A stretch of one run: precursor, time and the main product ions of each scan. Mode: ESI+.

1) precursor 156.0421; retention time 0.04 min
vs (over 50%) at m/z 156.042.
s (20 to 50%) at m/z 72.938 113.964 131.974.
m (5 to 20%) at m/z 74.097 90.948 130.063.
w (up to 5%) at m/z 112.052 114.966 115.964.

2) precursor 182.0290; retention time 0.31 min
vs (over 50%) at m/z 159.013.
s (20 to 50%) at m/z 130.982.
m (5 to 20%) at m/z 116.966 144.998 156.998 158.017 176.981.
w (up to 5%) at m/z 70.040.

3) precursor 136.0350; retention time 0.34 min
vs (over 50%) at m/z 122.019.
s (20 to 50%) at m/z 113.019 136.035.
m (5 to 20%) at m/z 56.966 76.934 97.008 99.004 117.960.

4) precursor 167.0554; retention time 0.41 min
vs (over 50%) at m/z 167.055.
s (20 to 50%) at m/z 84.960 144.998.
m (5 to 20%) at m/z 102.971 120.981 130.982 149.044.
w (up to 5%) at m/z 79.991 144.001 149.023 151.024.

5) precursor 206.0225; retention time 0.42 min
vs (over 50%) at m/z 183.006.
s (20 to 50%) at m/z 184.986.
m (5 to 20%) at m/z 173.022 206.022.
w (up to 5%) at m/z 201.017.

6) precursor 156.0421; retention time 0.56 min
vs (over 50%) at m/z 156.042.
s (20 to 50%) at m/z 72.938 113.964 131.974.
m (5 to 20%) at m/z 74.097 90.948 115.964 130.063.
w (up to 5%) at m/z 73.938 74.938 98.905 108.959 130.981 133.975 144.966.

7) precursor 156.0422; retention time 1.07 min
vs (over 50%) at m/z 156.042.
s (20 to 50%) at m/z 72.938 113.964.
m (5 to 20%) at m/z 74.097 90.948 130.063 131.974.
w (up to 5%) at m/z 55.935 67.919 69.912 74.938 75.059 86.974 108.958 115.964.

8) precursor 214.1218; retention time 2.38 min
vs (over 50%) at m/z 214.121.
m (5 to 20%) at m/z 84.960 158.928 176.938.
w (up to 5%) at m/z 94.102 102.971 130.858 173.799 179.999 194.949.

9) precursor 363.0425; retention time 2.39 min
vs (over 50%) at m/z 353.060 363.045.
s (20 to 50%) at m/z 208.040 335.048.
m (5 to 20%) at m/z 63.069 84.960 129.980 193.891 215.806 226.051 239.821 283.982 318.035.

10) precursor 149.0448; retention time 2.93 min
vs (over 50%) at m/z 149.045.
s (20 to 50%) at m/z 91.058 93.037 121.029 122.019 125.961 130.029.
m (5 to 20%) at m/z 73.047 75.027 89.940 107.951 130.966 131.839 140.949.

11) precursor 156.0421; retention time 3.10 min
vs (over 50%) at m/z 113.964 156.042.
s (20 to 50%) at m/z 72.938 74.097 131.974.
m (5 to 20%) at m/z 90.948 115.964 130.063.
w (up to 5%) at m/z 74.938 108.958 114.966 132.975 133.974.

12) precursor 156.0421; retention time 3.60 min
vs (over 50%) at m/z 113.964 156.042.
s (20 to 50%) at m/z 72.938 131.974.
m (5 to 20%) at m/z 74.097 90.948 108.959 114.965 115.964 130.063 133.974.
w (up to 5%) at m/z 56.966 74.938 132.976.

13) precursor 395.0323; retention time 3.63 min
vs (over 50%) at m/z 385.048.
s (20 to 50%) at m/z 367.039.
m (5 to 20%) at m/z 328.377 342.421 349.025 370.025 386.051.
w (up to 5%) at m/z 53.971.

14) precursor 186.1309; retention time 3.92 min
vs (over 50%) at m/z 79.022 93.037 163.115.
s (20 to 50%) at m/z 61.011 84.960 95.016 127.862 145.104 163.003.

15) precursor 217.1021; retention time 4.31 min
vs (over 50%) at m/z 217.102.
s (20 to 50%) at m/z 203.085.
m (5 to 20%) at m/z 157.026 162.059 202.078.
w (up to 5%) at m/z 55.910.

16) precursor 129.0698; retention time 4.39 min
vs (over 50%) at m/z 129.070.
m (5 to 20%) at m/z 88.953 122.019.
w (up to 5%) at m/z 53.972 54.044 84.045 84.081 85.007 97.008 106.964 124.974.

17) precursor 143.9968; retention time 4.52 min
vs (over 50%) at m/z 84.960 122.019.
m (5 to 20%) at m/z 56.966 79.018 88.024 97.008 102.971 120.024 120.981 121.966.

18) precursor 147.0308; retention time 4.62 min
vs (over 50%) at m/z 124.015.
m (5 to 20%) at m/z 97.008 122.019 123.964 130.029 142.025 147.030.

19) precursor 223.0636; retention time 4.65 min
vs (over 50%) at m/z 223.063.
s (20 to 50%) at m/z 176.980 199.996.
m (5 to 20%) at m/z 124.834 141.165 151.174 194.991.

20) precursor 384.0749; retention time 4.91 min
vs (over 50%) at m/z 384.075.
s (20 to 50%) at m/z 316.086 328.084.
m (5 to 20%) at m/z 292.086 334.096 346.096.
w (up to 5%) at m/z 98.122 99.079.

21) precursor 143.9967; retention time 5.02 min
vs (over 50%) at m/z 84.960 122.019.
s (20 to 50%) at m/z 79.018 88.024.
m (5 to 20%) at m/z 56.966 97.008 102.970 120.024 120.981 121.966.
w (up to 5%) at m/z 134.012.

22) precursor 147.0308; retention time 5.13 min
vs (over 50%) at m/z 124.015.
m (5 to 20%) at m/z 122.019 123.964 130.029 142.025 147.031.

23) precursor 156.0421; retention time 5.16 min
vs (over 50%) at m/z 113.964 156.042.
s (20 to 50%) at m/z 72.938 90.948 131.974.
m (5 to 20%) at m/z 74.097 74.938 108.958 115.964 130.063 133.975.
w (up to 5%) at m/z 56.965 73.938 114.966 132.976.

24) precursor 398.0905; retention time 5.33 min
vs (over 50%) at m/z 316.085 398.091.
s (20 to 50%) at m/z 334.096.
m (5 to 20%) at m/z 298.074 317.088 328.085 346.096 360.075 370.059.
w (up to 5%) at m/z 388.070.

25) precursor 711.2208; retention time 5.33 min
vs (over 50%) at m/z 398.091.
s (20 to 50%) at m/z 416.101.
m (5 to 20%) at m/z 316.085 334.096 370.059 399.094.

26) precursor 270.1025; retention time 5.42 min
vs (over 50%) at m/z 213.110 270.102.
s (20 to 50%) at m/z 185.115.
m (5 to 20%) at m/z 184.112 212.107 214.113.

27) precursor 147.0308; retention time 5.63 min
vs (over 50%) at m/z 124.015.
s (20 to 50%) at m/z 123.964.
m (5 to 20%) at m/z 97.008 102.989 122.019 130.029 142.026 147.031.
w (up to 5%) at m/z 56.965.

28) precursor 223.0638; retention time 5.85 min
vs (over 50%) at m/z 223.064.
s (20 to 50%) at m/z 84.960 114.949 199.997.

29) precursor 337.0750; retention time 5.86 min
vs (over 50%) at m/z 337.074.
w (up to 5%) at m/z 55.973 105.053 228.284.

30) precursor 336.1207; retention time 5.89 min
vs (over 50%) at m/z 336.120.
w (up to 5%) at m/z 52.990 207.954 265.219.

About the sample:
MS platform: Q Exactive
Preparation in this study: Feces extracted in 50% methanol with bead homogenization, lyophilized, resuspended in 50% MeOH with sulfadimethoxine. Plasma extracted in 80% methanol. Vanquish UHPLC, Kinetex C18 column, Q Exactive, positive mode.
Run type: standard
Method: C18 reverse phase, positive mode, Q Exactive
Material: standard mix of sulfamethazine, sulfamethizole, sulfachloropyridazine, amitriptyline, coumarin 314
Data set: ONR Primary - Stool and Plasma
Keywords: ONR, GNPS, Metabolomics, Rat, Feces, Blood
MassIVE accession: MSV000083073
